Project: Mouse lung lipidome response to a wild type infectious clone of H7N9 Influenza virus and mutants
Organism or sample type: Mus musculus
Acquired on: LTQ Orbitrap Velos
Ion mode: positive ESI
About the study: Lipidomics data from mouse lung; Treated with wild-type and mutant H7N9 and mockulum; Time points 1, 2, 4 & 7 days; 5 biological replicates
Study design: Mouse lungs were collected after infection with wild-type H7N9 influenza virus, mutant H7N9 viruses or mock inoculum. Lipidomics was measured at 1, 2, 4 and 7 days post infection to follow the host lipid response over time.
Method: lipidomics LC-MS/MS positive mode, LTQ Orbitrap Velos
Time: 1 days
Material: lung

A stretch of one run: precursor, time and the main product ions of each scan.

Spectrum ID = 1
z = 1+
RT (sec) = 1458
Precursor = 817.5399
m/z 163.1112, Int. 297
m/z 184.0725, Int. 318
m/z 207.1748, Int. 45
m/z 219.1736, Int. 999
m/z 280.1291, Int. 43
m/z 336.1904, Int. 486
m/z 364.1853, Int. 140
m/z 381.2119, Int. 50
m/z 386.1696, Int. 144
m/z 470.2274, Int. 52
m/z 492.2107, Int. 157
m/z 498.2944, Int. 143
m/z 548.2779, Int. 67
m/z 554.3586, Int. 65
m/z 660.3992, Int. 67

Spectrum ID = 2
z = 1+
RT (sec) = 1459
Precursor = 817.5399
m/z 219.1243, Int. 57
m/z 364.2300, Int. 45
m/z 470.2707, Int. 81
m/z 526.3665, Int. 67
m/z 576.2526, Int. 999
m/z 582.3851, Int. 154
m/z 599.3994, Int. 174
m/z 604.2742, Int. 73
m/z 630.5323, Int. 45
m/z 631.8054, Int. 144
m/z 632.4768, Int. 959
m/z 660.5105, Int. 54
m/z 688.3380, Int. 329
m/z 705.5613, Int. 187
m/z 760.8978, Int. 76
m/z 761.5298, Int. 948
m/z 772.5270, Int. 113
m/z 799.5461, Int. 154
m/z 800.6105, Int. 58

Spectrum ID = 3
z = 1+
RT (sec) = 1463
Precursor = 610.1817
m/z 149.0443, Int. 171
m/z 221.0835, Int. 249
m/z 239.0940, Int. 131
m/z 281.0501, Int. 139
m/z 285.0085, Int. 292
m/z 299.0605, Int. 207
m/z 344.9756, Int. 53
m/z 355.0685, Int. 999
m/z 400.9833, Int. 105
m/z 415.0347, Int. 78
m/z 418.9943, Int. 72

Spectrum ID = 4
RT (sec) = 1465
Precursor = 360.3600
m/z 95.0771, Int. 43
m/z 99.0582, Int. 62
m/z 100.1387, Int. 87
m/z 119.0058, Int. 262
m/z 135.0872, Int. 45
m/z 179.1077, Int. 62
m/z 197.0728, Int. 77
m/z 201.0313, Int. 48
m/z 213.1777, Int. 72
m/z 240.2260, Int. 433
m/z 256.1561, Int. 43
m/z 261.1735, Int. 41
m/z 268.2783, Int. 469
m/z 269.2409, Int. 110
m/z 279.0528, Int. 73
m/z 281.1916, Int. 56
m/z 286.3129, Int. 107
m/z 287.1174, Int. 65
m/z 289.2097, Int. 43
m/z 297.1990, Int. 663
m/z 300.2255, Int. 101
m/z 302.0539, Int. 50
m/z 304.3752, Int. 42
m/z 315.1609, Int. 999
m/z 316.0149, Int. 91
m/z 319.0471, Int. 71
m/z 324.1010, Int. 50
m/z 325.2272, Int. 58
m/z 342.2055, Int. 242
m/z 343.2469, Int. 584

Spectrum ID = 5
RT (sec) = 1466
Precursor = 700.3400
m/z 640.5349, Int. 75
m/z 641.3942, Int. 99
m/z 654.4224, Int. 136
m/z 655.3348, Int. 999
m/z 656.2847, Int. 41
m/z 682.4139, Int. 134
m/z 683.5430, Int. 180

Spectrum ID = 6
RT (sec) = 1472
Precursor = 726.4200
m/z 181.0251, Int. 40
m/z 184.0725, Int. 102
m/z 369.1813, Int. 999
m/z 447.1685, Int. 280
m/z 621.3026, Int. 49
m/z 653.3329, Int. 46

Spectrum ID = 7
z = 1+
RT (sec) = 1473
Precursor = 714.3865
m/z 181.0255, Int. 49
m/z 184.0724, Int. 226
m/z 283.1091, Int. 42
m/z 313.1187, Int. 133
m/z 369.1812, Int. 619
m/z 557.2038, Int. 363
m/z 613.2664, Int. 999
m/z 669.3289, Int. 818

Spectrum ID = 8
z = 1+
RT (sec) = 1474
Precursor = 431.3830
m/z 98.9839, Int. 999
m/z 149.0443, Int. 115
m/z 151.0412, Int. 46
m/z 208.9521, Int. 76
m/z 311.2930, Int. 94
m/z 312.2966, Int. 187
m/z 343.0144, Int. 103
m/z 361.0241, Int. 185

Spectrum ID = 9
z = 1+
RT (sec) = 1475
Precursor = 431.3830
m/z 173.1273, Int. 42
m/z 209.0937, Int. 87
m/z 211.0072, Int. 81
m/z 228.2021, Int. 130
m/z 236.9729, Int. 144
m/z 244.0844, Int. 209
m/z 273.2491, Int. 44
m/z 312.3607, Int. 245
m/z 318.8856, Int. 465
m/z 319.8861, Int. 59
m/z 320.9287, Int. 855
m/z 321.9462, Int. 80
m/z 341.0432, Int. 121
m/z 342.2647, Int. 192
m/z 343.0279, Int. 999
m/z 344.0066, Int. 177
m/z 360.9602, Int. 44
m/z 368.2955, Int. 57
m/z 371.2706, Int. 68
m/z 373.2933, Int. 45
m/z 375.2207, Int. 56
m/z 386.3140, Int. 81
m/z 413.3200, Int. 233
m/z 414.2902, Int. 85
m/z 415.0836, Int. 87

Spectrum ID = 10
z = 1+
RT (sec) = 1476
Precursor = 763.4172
m/z 111.0913, Int. 137
m/z 184.0723, Int. 999
m/z 185.0754, Int. 186

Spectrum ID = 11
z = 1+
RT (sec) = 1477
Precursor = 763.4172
m/z 183.9593, Int. 115
m/z 577.5827, Int. 105
m/z 578.5563, Int. 999
m/z 700.4423, Int. 66
m/z 704.4890, Int. 63
m/z 718.6212, Int. 94
m/z 745.3307, Int. 237

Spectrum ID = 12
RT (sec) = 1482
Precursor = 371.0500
m/z 129.0312, Int. 99
m/z 147.0550, Int. 120
m/z 195.0127, Int. 212
m/z 241.1901, Int. 119
m/z 259.1509, Int. 448
m/z 269.0633, Int. 42
m/z 283.0945, Int. 103
m/z 295.0119, Int. 64
m/z 309.2495, Int. 48
m/z 311.1378, Int. 92
m/z 313.1743, Int. 50
m/z 325.2171, Int. 50
m/z 326.3926, Int. 46
m/z 328.9784, Int. 987
m/z 353.2307, Int. 282
m/z 354.3328, Int. 65
m/z 355.0590, Int. 999
m/z 355.7576, Int. 53
